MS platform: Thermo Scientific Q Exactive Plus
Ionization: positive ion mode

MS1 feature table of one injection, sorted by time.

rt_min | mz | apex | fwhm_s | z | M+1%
10.37 | 482.5372 | 7.0e5 | 4 | - | -
10.37 | 486.5429 | 6.9e5 | 4 | 2 | 58
10.37 | 495.3071 | 6.7e5 | 6 | - | -
10.37 | 486.7937 | 6.5e5 | 4 | 1 | 22
10.37 | 518.8338 | 6.3e5 | 4 | - | -
10.37 | 482.2865 | 6.3e5 | 5 | 2 | 65
10.37 | 438.2332 | 5.9e5 | 10 | 2 | 50
10.37 | 514.3265 | 5.8e5 | 4 | - | -
10.37 | 648.3878 | 5.7e5 | 4 | 3 | 84
10.37 | 654.0635 | 5.2e5 | 6 | 3 | 97
10.38 | 667.4030 | 6.7e5 | 4 | 3 | 91
10.38 | 510.0700 | 5.8e5 | 4 | - | -
10.39 | 510.7825 | 2.8e6 | 4 | 2 | 47
10.39 | 502.2693 | 1.5e6 | 4 | 2 | 44
10.39 | 507.6412 | 1.5e6 | 6 | 3 | 72
10.39 | 649.7227 | 6.0e5 | 6 | 3 | 105
10.39 | 501.9658 | 5.1e5 | 4 | - | -
10.41 | 510.3192 | 2.4e6 | 6 | 2 | 55
10.41 | 526.6566 | 1.7e6 | 4 | 3 | 81
10.41 | 520.9812 | 1.4e6 | 4 | - | -
10.41 | 674.4142 | 1.3e6 | 6 | 3 | 104
10.41 | 497.5496 | 8.8e5 | 5 | 2 | 52
10.41 | 506.0629 | 8.7e5 | 6 | 2 | 51
10.41 | 497.8007 | 7.8e5 | 5 | 1 | 24
10.41 | 493.2924 | 7.7e5 | 3 | 2 | 55
10.41 | 493.5438 | 7.4e5 | 5 | - | -
10.41 | 521.6497 | 5.0e5 | 4 | - | -
10.41 | 663.0633 | 4.8e5 | 5 | 3 | 94
10.41 | 668.7388 | 4.8e5 | 6 | 3 | 103
10.41 | 492.0518 | 4.7e5 | 5 | - | -
10.42 | 520.3242 | 2.7e6 | 3 | 2 | 49
10.42 | 520.5750 | 2.7e6 | 3 | - | -
10.42 | 516.3189 | 2.6e6 | 4 | - | -
10.42 | 510.5701 | 2.5e6 | 6 | - | -
10.42 | 516.0677 | 2.5e6 | 3 | 2 | 65
10.42 | 524.8315 | 2.5e6 | 3 | - | -
10.42 | 511.8109 | 2.3e6 | 3 | 2 | 70
10.42 | 524.5807 | 2.2e6 | 4 | 2 | 76
10.42 | 512.0616 | 2.1e6 | 4 | - | -
10.42 | 529.5895 | 1.8e6 | 3 | - | -
10.42 | 699.1051 | 1.4e6 | 4 | 3 | 112
10.42 | 515.3059 | 1.1e6 | 5 | 3 | 74
10.42 | 502.0568 | 9.8e5 | 5 | 1 | 45
10.42 | 475.7713 | 9.1e5 | 6 | - | -
10.42 | 506.3134 | 8.4e5 | 3 | - | -
10.42 | 521.0765 | 7.3e5 | 3 | - | -
10.42 | 608.2908 | 7.2e5 | 4 | 1 | 32
10.42 | 693.4296 | 7.2e5 | 3 | 3 | 90
10.42 | 516.8198 | 6.2e5 | 4 | - | -
10.42 | 687.7542 | 6.1e5 | 4 | 3 | 94
10.42 | 512.5636 | 6.1e5 | 4 | - | -
10.42 | 511.0716 | 6.1e5 | 6 | - | -
10.42 | 682.0788 | 5.5e5 | 3 | 3 | 89
10.42 | 789.4815 | 5.3e5 | 4 | 2 | 58
10.42 | 664.3980 | 5.2e5 | 6 | 3 | 100
10.42 | 525.3335 | 5.2e5 | 3 | - | -
10.43 | 561.3348 | 9.2e5 | 4 | 2 | 59
10.43 | 253.1434 | 7.2e5 | 4 | - | -
10.45 | 504.2723 | 1.2e6 | 8 | 2 | 52
10.45 | 420.2589 | 5.5e5 | 4 | 1 | 25
10.46 | 527.3250 | 3.2e6 | 3 | - | -
10.46 | 531.3311 | 2.5e6 | 3 | 2 | 65
10.46 | 523.0682 | 2.4e6 | 4 | 2 | 33
10.46 | 531.5816 | 2.4e6 | 4 | - | -
10.46 | 535.8382 | 2.4e6 | 4 | - | -
10.46 | 535.5873 | 2.3e6 | 4 | 2 | 66
10.46 | 521.3265 | 2.3e6 | 6 | 2 | 61
10.46 | 521.5767 | 2.3e6 | 6 | - | -
10.46 | 527.0742 | 2.3e6 | 4 | 2 | 76
10.46 | 522.8174 | 2.2e6 | 4 | 2 | 72
10.46 | 540.5960 | 1.6e6 | 4 | - | -
10.46 | 522.3157 | 1.2e6 | 6 | 3 | 89
10.46 | 373.2737 | 1.2e6 | 3 | 1 | 22
10.46 | 513.0637 | 9.4e5 | 4 | - | -
10.46 | 517.0694 | 9.3e5 | 6 | 2 | 65
10.46 | 517.3209 | 9.3e5 | 6 | - | -
10.46 | 713.7806 | 9.2e5 | 4 | 3 | 110
10.46 | 689.0897 | 8.7e5 | 6 | 3 | 94
10.46 | 508.5564 | 8.7e5 | 5 | 2 | 59
10.46 | 508.8070 | 8.6e5 | 5 | - | -
10.46 | 504.3000 | 8.0e5 | 6 | 2 | 53
10.46 | 512.8131 | 7.7e5 | 6 | 2 | 71
10.46 | 527.8265 | 7.1e5 | 4 | - | -
10.46 | 504.5503 | 7.1e5 | 4 | - | -
10.46 | 522.0783 | 6.6e5 | 6 | - | -
10.46 | 532.0832 | 6.0e5 | 4 | - | -
10.46 | 536.3410 | 5.7e5 | 4 | - | -
10.46 | 516.6412 | 4.7e5 | 5 | 3 | 69
10.47 | 532.7956 | 2.2e6 | 4 | 2 | 53
10.47 | 541.3318 | 1.7e6 | 4 | 3 | 86
10.47 | 535.6564 | 1.2e6 | 5 | 3 | 85
10.47 | 524.2824 | 1.2e6 | 4 | 2 | 56
10.47 | 529.9811 | 8.9e5 | 4 | 3 | 85
10.47 | 375.1073 | 6.1e5 | 4 | - | -
10.47 | 811.4940 | 4.9e5 | 3 | 2 | 78
10.49 | 609.3276 | 6.8e5 | 6 | 1 | 40
10.49 | 299.1642 | 5.2e5 | 4 | - | -
10.50 | 532.5831 | 2.8e6 | 6 | 2 | 33
10.50 | 532.8337 | 1.6e6 | 6 | - | -
10.50 | 528.3267 | 1.1e6 | 4 | - | -
